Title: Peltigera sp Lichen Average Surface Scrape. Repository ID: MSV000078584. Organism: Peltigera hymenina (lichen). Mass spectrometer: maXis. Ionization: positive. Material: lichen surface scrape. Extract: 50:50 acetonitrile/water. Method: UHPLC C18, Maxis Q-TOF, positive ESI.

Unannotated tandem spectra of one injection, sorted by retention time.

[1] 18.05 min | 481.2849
strong (>30%): 479.4319 481.2912
medium (5-30%): 194.9046 217.1026 222.9024 355.2215 389.1975 421.3625 422.3636 441.3024 461.4223 462.4221 464.4167
weak (<5%): 269.0961

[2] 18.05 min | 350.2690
strong (>30%): 350.2722
medium (5-30%): 153.0183 222.0355 223.9853 289.1067 297.7561 311.2623 316.2013 317.1115 331.8858 339.8520 346.1256 347.9796 348.1578

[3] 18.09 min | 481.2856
strong (>30%): 481.2872
medium (5-30%): 355.2248 356.2274 421.3661 461.4276 462.4303 479.2711 479.4354
weak (<5%): 113.0818 188.0198 226.1470 226.9559 321.3251 399.1750

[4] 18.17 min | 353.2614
strong (>30%): 353.2640
medium (5-30%): 172.1555 226.9455 307.1639 342.1821
weak (<5%): 125.1312 221.2235 223.2025 227.9585 322.0178 335.2991 350.1734 351.1863 351.3029

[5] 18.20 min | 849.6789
strong (>30%): 436.3388 437.3410
medium (5-30%): 175.1088 217.1008 250.1746 270.9736 300.9485 325.2061 330.3830 389.1585 394.3151 438.3483 522.6055 807.9990

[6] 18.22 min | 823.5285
strong (>30%): 823.5291
medium (5-30%): 117.9179 173.0840 219.0797 376.3140 377.3138 415.4142 428.2415 436.3359 487.1247 686.4307 753.5567 781.5536 821.5041

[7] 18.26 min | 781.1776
strong (>30%): 779.5086 781.1846
medium (5-30%): 124.9978 155.0141 173.0840 184.0744 274.3191 325.2078 441.2930 651.4141 695.5257 749.1840 777.5371 778.5718

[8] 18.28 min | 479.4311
strong (>30%): 479.4375
medium (5-30%): 211.1198 217.1065 226.2121 289.8552 321.3289 421.3495 423.3734 441.2893 461.4193 462.4760 475.3321 477.2998 477.4039

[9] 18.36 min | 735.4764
strong (>30%): 735.4829
medium (5-30%): 131.0419 146.0172 158.9621 226.9487 228.9577 265.1313 495.9818 545.2690 566.8971 588.4547 642.2127 669.4083 732.6940

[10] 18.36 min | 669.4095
strong (>30%): 226.8784 226.9522 265.1767 313.2782 413.1732 418.9558 429.2931 446.8889 480.8378 498.3173 530.8282 634.8748 666.4459 667.5818

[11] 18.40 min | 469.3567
strong (>30%): 469.3635
medium (5-30%): 107.0848 265.9611 281.8729 327.1706 327.2498 393.1929 435.2924 466.3013 466.3820 466.5312 467.3126 467.3896 467.5430

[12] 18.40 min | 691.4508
strong (>30%): 691.4595
medium (5-30%): 95.0816 148.9536 158.9591 164.9159 180.8946 304.9319 430.9101 539.9083 619.3081 627.0989 657.9268 671.6025 681.1890

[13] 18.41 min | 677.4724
strong (>30%): 675.4683 677.4690
medium (5-30%): 127.9770 129.9894 245.0723 330.2342 379.2825 404.9136 562.8967 633.3395 638.0063 675.0731 675.4251 675.6453

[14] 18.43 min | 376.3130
strong (>30%): 376.3165
weak (<5%): 111.0444 128.9516 169.0956 184.9594 203.9006 316.6687 319.0710 321.0330 344.7644 349.7566 367.9318 373.3037 374.2003

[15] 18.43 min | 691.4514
strong (>30%): 691.4593
medium (5-30%): 93.9324 158.9694 200.9471 239.1574 357.0714 407.1237 421.9547 422.1632 454.3875 620.3910 633.3450 649.4191 689.5159

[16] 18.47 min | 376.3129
strong (>30%): 111.0761 173.0738 189.8807 241.9114 294.9642 305.1403 306.1574 340.1831 364.8961 372.7317 373.2160 373.7276 374.2087 374.3474

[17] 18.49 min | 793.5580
strong (>30%): 793.5688
medium (5-30%): 191.1306 226.9511 335.2539 367.3181 371.1541 376.3198 379.3121 439.2308 519.2916 566.2986 582.4016 595.4182 698.9094

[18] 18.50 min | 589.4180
strong (>30%): 589.4228
medium (5-30%): 173.0776 237.2364 252.8797 320.9938 355.0632 358.2648 403.7134 408.2933 456.3074 472.2906 587.4146 587.4592 587.5460

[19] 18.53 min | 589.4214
strong (>30%): 589.4240
medium (5-30%): 163.0251 173.0743 197.9733 217.1015 237.1488 361.1716 401.6806 451.3020 455.3174 542.4185 584.2466 587.4278 587.5341

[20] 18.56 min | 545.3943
strong (>30%): 545.3983
medium (5-30%): 215.1702 255.1953 399.2148 440.2898 459.0705 461.9193 481.2581 511.3099
weak (<5%): 141.0880 173.0760 346.3033 381.1857 458.4012

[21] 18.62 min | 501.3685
strong (>30%): 501.3731
medium (5-30%): 226.9517 232.9774
weak (<5%): 158.9623 217.1926 228.9612 313.9158 366.6503 440.9921 441.3140 486.6768 492.4458 499.1154 499.3709

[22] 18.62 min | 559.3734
strong (>30%): 559.3801
medium (5-30%): 151.0673 158.9626 326.8147 396.7613 423.3584 428.3322 429.8123 469.3195 516.9017 546.5844 551.7850 557.0807 557.2898

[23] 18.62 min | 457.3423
strong (>30%): 457.3483
medium (5-30%): 454.7697 455.3141
weak (<5%): 229.9916 249.9102 251.1357 267.2124 282.8231 284.8652 335.1027 339.0785 393.3591 414.2712 447.4607

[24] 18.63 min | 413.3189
strong (>30%): 413.3208
medium (5-30%): 129.9937 143.0833 256.7878 286.7394 349.1786 351.1726 371.1598 393.2825
weak (<5%): 158.9589 352.9390 372.1595 402.8222 410.3792

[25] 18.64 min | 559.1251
strong (>30%): 559.1305
weak (<5%): 304.7691 356.1960 368.2452 372.7274 469.2066 482.1825 485.1240 491.4528 549.6786 556.3389 557.3018 557.4009 557.4800

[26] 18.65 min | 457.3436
strong (>30%): 457.3495
medium (5-30%): 393.2104 455.3092
weak (<5%): 163.1090 189.0914 234.1577 281.0520 308.0929 341.0422 367.6611 384.6603 425.5195 437.2761 450.3959

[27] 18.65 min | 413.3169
strong (>30%): 413.3218
medium (5-30%): 371.1630
weak (<5%): 121.0705 258.2347 267.1572 281.2722 291.2803 315.1584 328.9192 333.3163 343.1184 344.0001 379.4241 411.3173

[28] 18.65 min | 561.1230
strong (>30%): 559.1310 559.3809 561.1284
weak (<5%): 303.7588 357.1410 431.2703 546.8405 550.9346 558.4629 558.5485

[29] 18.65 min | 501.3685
strong (>30%): 501.3745
medium (5-30%): 155.0143 158.9633 163.0022 217.1017 226.9493 227.9454 300.9624 362.9303 367.1270 388.8642 410.8110 457.3669 499.3651

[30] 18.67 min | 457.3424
strong (>30%): 455.3127
medium (5-30%): 92.0249 140.1465 173.0848 176.0319 183.9946 263.0611 287.1543 330.3578 355.7004 356.2111 362.7318 404.8023 438.4507
